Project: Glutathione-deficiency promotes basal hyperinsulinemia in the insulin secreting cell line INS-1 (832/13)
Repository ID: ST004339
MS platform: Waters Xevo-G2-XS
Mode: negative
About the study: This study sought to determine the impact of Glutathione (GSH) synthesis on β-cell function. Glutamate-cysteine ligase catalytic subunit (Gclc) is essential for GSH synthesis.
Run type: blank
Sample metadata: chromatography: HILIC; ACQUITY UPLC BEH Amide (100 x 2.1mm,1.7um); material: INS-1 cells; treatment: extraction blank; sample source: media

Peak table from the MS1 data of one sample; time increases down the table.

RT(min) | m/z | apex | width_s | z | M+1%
0.63 | 889.735 | 4.4e3 | 2 | 1 | 51
0.63 | 361.236 | 4.1e3 | 4 | - | -
0.63 | 622.464 | 3.3e3 | 3 | - | -
0.63 | 429.212 | 3.2e3 | 3 | - | -
0.63 | 208.043 | 2.2e4 | 2 | - | -
0.63 | 180.033 | 1.6e4 | 2 | - | -
0.63 | 867.739 | 1.6e4 | 3 | 1 | 51
0.63 | 865.728 | 6.7e3 | 2 | - | -
0.63 | 436.293 | 4.4e3 | 3 | - | -
0.63 | 427.234 | 3.7e3 | 3 | - | -
0.63 | 571.853 | 3.5e3 | 3 | - | -
0.63 | 231.942 | 3.3e3 | 2 | - | -
0.64 | 643.485 | 3.2e3 | 3 | - | -
0.64 | 137.023 | 4.2e4 | 2 | - | -
0.64 | 93.033 | 1.8e4 | 2 | - | -
0.64 | 577.458 | 8.4e3 | 4 | 1 | 42
0.64 | 561.725 | 7.1e3 | 2 | - | -
0.64 | 115.075 | 5.9e3 | 5 | - | -
0.64 | 579.439 | 3.7e3 | 3 | - | -
0.64 | 646.460 | 3.4e3 | 3 | - | -
0.65 | 206.012 | 8.8e3 | 2 | - | -
0.65 | 863.710 | 6.3e3 | 3 | 1 | 61
0.65 | 237.223 | 3.7e3 | 3 | - | -
0.65 | 839.708 | 1.9e4 | 3 | 1 | 48
0.65 | 629.473 | 9.3e3 | 3 | - | -
0.66 | 555.438 | 2.0e4 | 3 | 1 | 29
0.66 | 547.469 | 1.1e4 | 4 | 1 | 37
0.66 | 461.295 | 6.6e3 | 4 | - | -
0.66 | 837.694 | 4.3e3 | 3 | 1 | 47
0.66 | 497.275 | 3.7e3 | 5 | - | -
0.66 | 618.433 | 3.6e3 | 3 | 1 | 52
0.66 | 260.241 | 2.2e4 | 2 | - | -
0.66 | 533.688 | 2.0e4 | 2 | - | -
0.66 | 549.427 | 1.4e4 | 3 | 1 | 33
0.66 | 151.038 | 5.7e3 | 3 | - | -
0.66 | 254.081 | 5.1e3 | 3 | - | -
0.67 | 811.677 | 2.3e4 | 2 | 1 | 50
0.67 | 601.446 | 1.5e4 | 3 | 1 | 33
0.67 | 531.438 | 1.3e4 | 3 | 1 | 35
0.67 | 449.321 | 6.9e3 | 2 | 1 | 30
0.67 | 487.299 | 4.0e3 | 3 | - | -
0.67 | 357.977 | 3.6e3 | 2 | - | -
0.67 | 879.665 | 3.5e3 | 2 | - | -
0.67 | 1089.902 | 3.2e3 | 1 | - | -
0.67 | 187.096 | 3.6e4 | 3 | 1 | 9
0.67 | 138.056 | 2.9e4 | 2 | - | -
0.67 | 229.010 | 2.4e4 | 2 | - | -
0.67 | 519.437 | 1.8e4 | 2 | 1 | 34
0.67 | 483.167 | 1.4e4 | 2 | 1 | 28
0.67 | 212.223 | 1.1e4 | 4 | - | -
0.67 | 239.201 | 8.6e3 | 3 | - | -
0.67 | 209.079 | 7.9e3 | 3 | - | -
0.67 | 573.439 | 7.3e3 | 2 | 1 | 37
0.67 | 320.190 | 7.3e3 | 3 | - | -
0.67 | 139.051 | 6.7e3 | 2 | - | -
0.67 | 166.067 | 5.5e3 | 2 | - | -
0.67 | 615.457 | 5.2e3 | 3 | 1 | 41
0.67 | 318.241 | 4.5e3 | 3 | - | -
0.68 | 171.102 | 3.6e4 | 3 | 1 | 11
0.68 | 182.044 | 3.2e4 | 2 | - | -
0.68 | 341.196 | 9.8e3 | 1 | - | -
0.68 | 783.647 | 9.7e3 | 2 | 1 | 46
0.68 | 251.201 | 9.6e3 | 3 | - | -
0.68 | 178.098 | 5.6e3 | 2 | - | -
0.68 | 989.535 | 5.0e3 | 2 | 1 | 44
0.68 | 521.395 | 4.7e3 | 2 | - | -
0.68 | 532.175 | 3.4e3 | 2 | - | -
0.68 | 228.357 | 4.2e4 | 1 | - | -
0.68 | 158.060 | 3.9e4 | 4 | 1 | 17
0.68 | 477.391 | 3.8e4 | 2 | 1 | 29
0.68 | 167.061 | 3.7e4 | 2 | 1 | 14
0.68 | 226.187 | 1.8e4 | 2 | - | -
0.68 | 409.204 | 1.4e4 | 2 | - | -
0.68 | 491.405 | 8.4e3 | 2 | - | -
0.68 | 503.408 | 6.5e3 | 2 | - | -
0.68 | 529.422 | 5.9e3 | 2 | - | -
0.68 | 304.140 | 5.0e3 | 3 | - | -
0.68 | 755.611 | 4.2e3 | 1 | - | -
0.68 | 173.080 | 3.8e3 | 2 | - | -
0.68 | 353.072 | 3.6e3 | 2 | - | -
0.69 | 397.332 | 2.1e4 | 2 | 1 | 24
0.69 | 635.371 | 1.6e4 | 2 | 1 | 36
0.69 | 172.956 | 1.4e4 | 3 | - | -
0.69 | 308.093 | 1.2e4 | 2 | - | -
0.69 | 425.137 | 1.2e4 | 2 | - | -
0.69 | 327.993 | 1.1e4 | 1 | - | -
0.69 | 663.399 | 6.2e3 | 2 | 1 | 52
0.69 | 275.202 | 6.2e3 | 2 | - | -
0.69 | 263.023 | 5.9e3 | 1 | - | -
0.69 | 155.069 | 5.1e3 | 3 | - | -
0.69 | 160.040 | 4.8e3 | 3 | - | -
0.69 | 475.374 | 3.7e3 | 1 | - | -
0.69 | 434.232 | 1.9e4 | 2 | - | -
0.69 | 383.319 | 1.7e4 | 3 | 1 | 25
0.69 | 193.089 | 1.7e4 | 4 | - | -
0.69 | 322.213 | 1.5e4 | 1 | - | -
0.69 | 312.167 | 1.3e4 | 2 | - | -
0.69 | 362.171 | 1.3e4 | 4 | - | -
0.69 | 575.465 | 1.3e4 | 2 | - | -
0.69 | 677.386 | 7.2e3 | 1 | - | -
